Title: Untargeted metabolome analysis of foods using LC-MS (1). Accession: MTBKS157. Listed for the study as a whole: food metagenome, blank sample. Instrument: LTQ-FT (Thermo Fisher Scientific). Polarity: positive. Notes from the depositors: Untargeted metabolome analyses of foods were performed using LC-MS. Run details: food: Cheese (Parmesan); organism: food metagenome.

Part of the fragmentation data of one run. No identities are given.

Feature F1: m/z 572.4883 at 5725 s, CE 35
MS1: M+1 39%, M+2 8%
|| M/Z || Abund ||
|| 299.215 || 213 ||
|| 300.244 || 27 ||
|| 327.249 || 662 ||
|| 328.296 || 119 ||
|| 355.328 || 130 ||
|| 356.300 || 21 ||
|| 383.331 || 305 ||
|| 384.335 || 108 ||
|| 411.390 || 157 ||
|| 439.423 || 1000 ||
|| 440.437 || 274 ||

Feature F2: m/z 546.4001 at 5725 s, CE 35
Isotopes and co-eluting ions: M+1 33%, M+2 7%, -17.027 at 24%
|| M/Z || Abund ||
|| 335.174 || 26 ||
|| 403.277 || 40 ||
|| 529.277 || 1000 ||

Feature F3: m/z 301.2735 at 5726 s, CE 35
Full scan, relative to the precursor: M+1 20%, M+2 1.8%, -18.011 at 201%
|| M/Z || Abund ||
|| 135.097 || 231 ||
|| 146.039 || 192 ||
|| 157.040 || 69 ||
|| 248.234 || 278 ||
|| 266.026 || 344 ||
|| 284.319 || 1000 ||

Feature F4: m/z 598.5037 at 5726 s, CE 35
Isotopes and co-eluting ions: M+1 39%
|| M/Z || Abund ||
|| 299.230 || 655 ||
|| 327.293 || 370 ||
|| 353.346 || 89 ||
|| 355.307 || 217 ||
|| 381.367 || 241 ||
|| 409.476 || 267 ||
|| 411.411 || 193 ||
|| 437.376 || 626 ||
|| 462.965 || 22 ||
|| 465.407 || 1000 ||
|| 579.560 || 41 ||
|| 580.774 || 84 ||
|| 581.523 || 350 ||

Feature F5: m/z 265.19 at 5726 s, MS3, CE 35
|| M/Z || Abund ||
|| 94.972 || 23 ||
|| 123.046 || 26 ||
|| 135.053 || 41 ||
|| 136.971 || 23 ||
|| 149.097 || 34 ||
|| 151.041 || 23 ||
|| 163.038 || 60 ||
|| 164.983 || 21 ||
|| 167.097 || 27 ||
|| 177.120 || 51 ||
|| 191.190 || 40 ||
|| 247.220 || 1000 ||

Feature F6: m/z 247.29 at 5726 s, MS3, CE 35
|| M/Z || Abund ||
|| 80.925 || 105 ||
|| 93.023 || 27 ||
|| 94.976 || 201 ||
|| 106.903 || 75 ||
|| 121.066 || 277 ||
|| 123.041 || 217 ||
|| 135.130 || 336 ||
|| 136.985 || 193 ||
|| 149.044 || 804 ||
|| 151.070 || 171 ||
|| 163.113 || 1000 ||
|| 165.080 || 101 ||
|| 174.886 || 45 ||
|| 177.088 || 918 ||
|| 179.119 || 114 ||
|| 191.252 || 597 ||
|| 205.139 || 322 ||

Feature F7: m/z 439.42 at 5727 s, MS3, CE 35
|| M/Z || Abund ||
|| 126.945 || 24 ||
|| 136.982 || 229 ||
|| 150.972 || 26 ||
|| 155.007 || 1000 ||
|| 165.249 || 42 ||
|| 183.008 || 190 ||
|| 193.145 || 56 ||
|| 211.055 || 869 ||
|| 221.412 || 30 ||
|| 229.513 || 52 ||
|| 239.000 || 169 ||

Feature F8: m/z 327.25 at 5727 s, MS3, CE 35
|| M/Z || Abund ||
|| 95.004 || 47 ||
|| 97.022 || 29 ||
|| 98.250 || 81 ||
|| 98.878 || 254 ||
|| 126.938 || 37 ||
|| 136.793 || 91 ||
|| 154.994 || 1000 ||

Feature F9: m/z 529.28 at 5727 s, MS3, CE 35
|| M/Z || Abund ||
|| 172.950 || 39 ||
|| 176.583 || 34 ||
|| 177.199 || 46 ||
|| 191.168 || 39 ||
|| 209.022 || 126 ||
|| 211.208 || 49 ||
|| 221.080 || 49 ||
|| 235.053 || 40 ||
|| 247.351 || 116 ||
|| 252.947 || 22 ||
|| 278.977 || 57 ||
|| 289.158 || 26 ||
|| 291.353 || 441 ||
|| 297.198 || 37 ||
|| 299.130 || 32 ||
|| 308.870 || 25 ||
|| 315.065 || 109 ||
|| 317.240 || 215 ||
|| 319.574 || 20 ||
|| 335.207 || 628 ||
|| 359.290 || 52 ||
|| 403.181 || 1000 ||
|| 422.406 || 29 ||
|| 423.160 || 26 ||
|| 441.117 || 42 ||
|| 485.303 || 177 ||
|| 511.189 || 23 ||

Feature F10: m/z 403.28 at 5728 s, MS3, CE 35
|| M/Z || Abund ||
|| 121.073 || 162 ||
|| 132.966 || 352 ||
|| 164.996 || 843 ||
|| 177.269 || 241 ||
|| 209.170 || 1000 ||
|| 216.886 || 94 ||
|| 255.199 || 175 ||
|| 278.890 || 141 ||
|| 299.145 || 212 ||
|| 315.426 || 65 ||
|| 359.300 || 148 ||
|| 387.453 || 92 ||

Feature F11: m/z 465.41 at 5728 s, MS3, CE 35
|| M/Z || Abund ||
|| 137.046 || 260 ||
|| 149.156 || 134 ||
|| 166.856 || 96 ||
|| 179.255 || 103 ||
|| 182.707 || 280 ||
|| 229.340 || 118 ||
|| 237.242 || 95 ||
|| 247.449 || 75 ||
|| 257.100 || 106 ||
|| 265.365 || 1000 ||
|| 283.284 || 72 ||
|| 391.804 || 51 ||

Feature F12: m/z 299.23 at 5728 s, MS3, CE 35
|| M/Z || Abund ||
|| 98.823 || 1000 ||
|| 108.884 || 314 ||
|| 126.827 || 507 ||
